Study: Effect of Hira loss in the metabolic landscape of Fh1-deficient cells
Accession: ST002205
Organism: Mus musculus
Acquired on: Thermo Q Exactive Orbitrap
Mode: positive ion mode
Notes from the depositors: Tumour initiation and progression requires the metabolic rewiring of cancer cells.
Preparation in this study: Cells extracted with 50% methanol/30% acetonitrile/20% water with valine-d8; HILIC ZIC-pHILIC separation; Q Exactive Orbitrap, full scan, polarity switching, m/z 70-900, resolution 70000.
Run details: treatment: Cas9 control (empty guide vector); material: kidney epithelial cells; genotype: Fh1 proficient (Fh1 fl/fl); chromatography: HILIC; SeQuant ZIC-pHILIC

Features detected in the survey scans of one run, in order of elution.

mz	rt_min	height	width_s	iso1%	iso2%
430.389	2.62	1.8e6	10	31	-
219.134	2.62	1.2e6	6	-	-
113.071	2.62	1.2e6	5	-	-
476.358	2.62	1.1e6	6	-	-
250.093	2.62	1.0e6	3	-	-
140.082	2.62	9.3e5	5	-	-
260.160	2.62	7.5e5	10	-	-
98.071	2.62	6.9e5	8	-	-
261.144	2.62	5.7e5	8	-	-
380.255	2.62	4.5e5	3	-	-
116.071	2.62	4.0e5	14	-	-
438.179	2.62	3.8e5	5	-	-
509.184	2.62	3.4e5	3	-	-
154.086	2.62	3.4e5	5	-	-
272.185	2.62	3.1e5	7	-	-
89.071	2.62	2.9e5	16	-	-
426.357	2.62	2.8e5	8	-	-
111.092	2.62	2.6e5	14	-	-
173.092	2.62	2.3e5	15	-	-
150.055	2.63	2.4e6	6	-	-
90.091	2.63	2.4e6	5	-	-
428.373	2.63	1.9e6	8	30	-
139.050	2.63	8.3e5	6	-	-
121.040	2.63	7.5e5	5	-	-
142.086	2.63	6.0e5	58	-	-
280.121	2.63	4.6e5	6	-	-
185.092	2.63	3.5e5	45	-	-
254.160	2.63	3.3e5	3	-	-
140.071	2.63	2.4e5	8	-	-
74.097	2.65	2.8e6	21	-	-
428.275	2.65	1.7e6	38	-	-
124.076	2.65	1.3e6	6	-	-
196.077	2.65	1.3e6	7	-	-
146.980	2.65	1.1e6	58	-	-
346.144	2.65	9.3e5	5	-	-
274.055	2.65	7.5e5	6	-	-
138.055	2.65	7.0e5	6	-	-
244.154	2.65	4.9e5	6	-	-
195.081	2.65	4.7e5	5	-	-
381.168	2.65	3.9e5	5	-	-
98.984	2.65	3.8e5	7	-	-
167.082	2.65	3.2e5	21	-	-
250.988	2.65	3.1e5	3	-	-
266.138	2.65	3.0e5	9	-	-
124.039	2.65	2.5e5	6	-	-
158.165	2.65	2.3e5	11	-	-
171.078	2.67	1.8e6	6	-	-
203.102	2.67	5.7e5	8	-	-
198.124	2.67	3.7e5	22	-	-
372.347	2.67	2.6e5	6	-	-
318.279	2.69	3.4e5	12	-	-
144.982	2.71	2.5e6	48	-	-
424.185	2.71	4.7e5	34	-	-
109.076	2.71	3.4e5	28	-	-
137.046	2.73	3.0e5	7	-	-
372.065	2.75	7.5e5	45	16	-
186.222	2.75	6.7e5	42	-	-
377.145	2.75	5.5e5	9	-	-
323.174	2.75	4.6e5	24	-	-
168.069	2.75	3.0e5	44	-	-
376.059	2.75	2.8e5	40	-	-
425.178	2.75	2.3e5	35	-	-
146.165	2.77	1.4e6	20	10	-
315.158	2.77	1.3e6	35	-	-
219.097	2.77	6.8e5	34	-	-
126.103	2.77	3.7e5	21	-	-
212.077	2.77	2.6e5	17	-	-
249.123	2.77	2.2e5	28	-	-
79.021	2.79	1.9e6	9	-	-
151.061	2.81	5.3e5	7	-	-
283.103	2.81	4.3e5	11	-	-
446.167	2.81	3.3e5	31	-	-
187.127	2.81	2.7e5	33	-	-
212.084	2.83	1.3e6	34	-	-
74.060	2.83	5.3e5	52	-	-
309.326	2.83	5.1e5	30	-	-
128.071	2.83	4.7e5	38	-	-
136.087	2.83	4.2e5	15	-	-
88.112	2.83	3.6e5	28	-	-
247.144	2.83	2.4e5	8	-	-
346.031	2.85	3.8e5	46	-	-
105.074	2.85	2.8e5	37	-	-
275.258	2.85	2.7e5	14	-	-
212.117	2.85	2.5e5	38	-	-
142.097	2.85	2.4e5	17	-	-
453.187	2.87	1.2e6	9	-	-
374.062	2.87	7.7e5	40	-	-
275.103	2.87	3.0e5	33	-	-
202.107	2.89	1.4e6	10	-	-
405.199	2.89	5.9e5	35	-	-
324.091	2.89	5.1e5	8	-	-
221.116	2.89	3.6e5	9	-	-
461.210	2.89	3.2e5	6	-	-
246.114	2.89	3.1e5	9	-	-
265.175	2.89	3.0e5	8	-	-
184.097	2.91	6.1e5	10	-	-
157.170	2.91	5.8e5	48	-	-
235.080	2.91	5.8e5	34	-	-
79.021	2.93	2.4e6	15	-	-
88.076	2.93	2.2e6	52	-	-
100.112	2.93	6.4e5	51	-	-
113.090	2.93	5.3e5	28	-	-
111.055	2.93	5.1e5	53	-	-
134.027	2.93	3.9e5	8	-	-
156.138	2.93	3.1e5	43	-	-
183.078	2.93	3.1e5	46	-	-
255.144	2.93	2.9e5	17	-	-
130.159	2.93	2.5e5	38	-	-
382.200	2.95	6.2e5	36	-	-
175.108	2.95	3.7e5	13	-	-
90.055	2.95	3.6e5	15	-	-
486.280	2.95	2.9e5	21	-	-
257.113	2.96	2.8e5	9	-	-
305.124	2.96	2.8e5	9	-	-
268.104	2.98	1.0e6	10	-	-
251.077	2.98	1.0e6	7	-	-
479.191	2.98	4.1e5	8	-	-
236.073	2.98	2.9e5	33	-	-
137.046	3.00	5.3e5	8	-	-
182.056	3.02	3.2e5	8	-	-
212.078	3.02	3.0e5	14	-	-
177.054	3.02	2.9e5	52	-	-
162.112	3.02	2.3e5	13	-	-
74.097	3.04	2.0e6	12	-	-
162.076	3.04	9.6e5	31	-	-
205.126	3.04	7.5e5	44	-	-
129.066	3.04	5.0e5	48	-	-
276.196	3.04	4.7e5	42	-	-
469.196	3.04	2.5e5	9	-	-
197.128	3.04	2.2e5	19	-	-
409.174	3.06	1.4e6	9	-	-
212.087	3.06	9.8e5	24	-	-
258.108	3.06	9.3e5	10	12	-
112.050	3.06	8.5e5	9	-	-
138.066	3.06	6.0e5	21	-	-
231.133	3.06	4.0e5	49	-	-
205.118	3.06	3.3e5	10	-	-
192.086	3.06	2.4e5	10	-	-
281.295	3.10	5.5e5	33	-	-
180.077	3.10	5.0e5	9	-	-
249.185	3.10	2.4e5	19	-	-
112.062	3.10	2.2e5	6	-	-
146.081	3.12	2.2e6	10	-	-
171.076	3.12	2.1e6	13	10	-
79.021	3.12	2.0e6	6	-	-
86.060	3.12	1.2e6	12	-	-
189.087	3.12	5.1e5	40	-	-
98.984	3.12	4.1e5	14	-	-
176.092	3.12	4.0e5	14	-	-
144.065	3.12	3.8e5	34	-	-
410.178	3.12	2.8e5	10	-	-
686.200	3.12	2.3e5	33	-	-
136.062	3.14	2.3e6	8	-	-
126.066	3.14	5.0e5	12	-	-
246.145	3.14	4.2e5	12	-	-
212.112	3.16	3.2e5	34	-	-
215.139	3.18	1.3e6	8	14	-
114.055	3.18	7.1e5	21	-	-
242.158	3.18	3.0e5	23	-	-
302.305	3.22	1.6e6	22	21	-
230.248	3.22	1.1e6	15	-	-
320.294	3.22	2.4e5	21	-	-
241.154	3.24	2.3e6	27	-	-
74.097	3.24	2.2e6	62	-	-
111.117	3.24	4.9e5	51	-	-
115.086	3.24	4.7e5	9	-	-
144.102	3.24	4.2e5	16	-	-
332.005	3.24	3.6e5	44	-	-
227.138	3.24	3.1e5	12	-	-
79.021	3.26	2.4e6	9	-	-
132.065	3.26	5.7e5	10	-	-
229.154	3.27	8.9e5	13	-	-
86.071	3.27	4.2e5	8	-	-
440.067	3.27	3.5e5	7	-	-
146.117	3.27	3.2e5	12	-	-
442.063	3.27	3.0e5	8	-	-
496.276	3.29	7.8e5	10	24	-
136.048	3.29	4.7e5	9	-	-
155.093	3.29	3.6e5	9	-	-
284.171	3.29	3.6e5	9	-	-
158.118	3.31	1.4e6	12	-	-
307.143	3.31	4.7e5	12	-	-
366.151	3.31	4.7e5	6	-	-
301.293	3.31	3.0e5	17	-	-
114.080	3.31	2.5e5	7	-	-
279.131	3.31	2.5e5	6	-	-
114.052	3.31	2.4e5	8	-	-
174.992	3.31	2.4e5	33	-	-
118.086	3.33	2.6e6	5	-	-
166.073	3.33	2.0e6	8	7	-
352.197	3.33	2.3e5	8	-	-
137.046	3.35	8.3e5	10	-	-
103.054	3.35	6.6e5	5	-	-
98.983	3.35	4.5e5	20	-	-
221.138	3.35	2.3e5	13	-	-
114.055	3.37	2.9e6	9	3	-
300.289	3.37	1.3e6	21	-	-
212.103	3.37	1.3e6	80	-	-
189.073	3.37	2.4e5	6	-	-
747.607	3.39	3.0e5	23	-	-
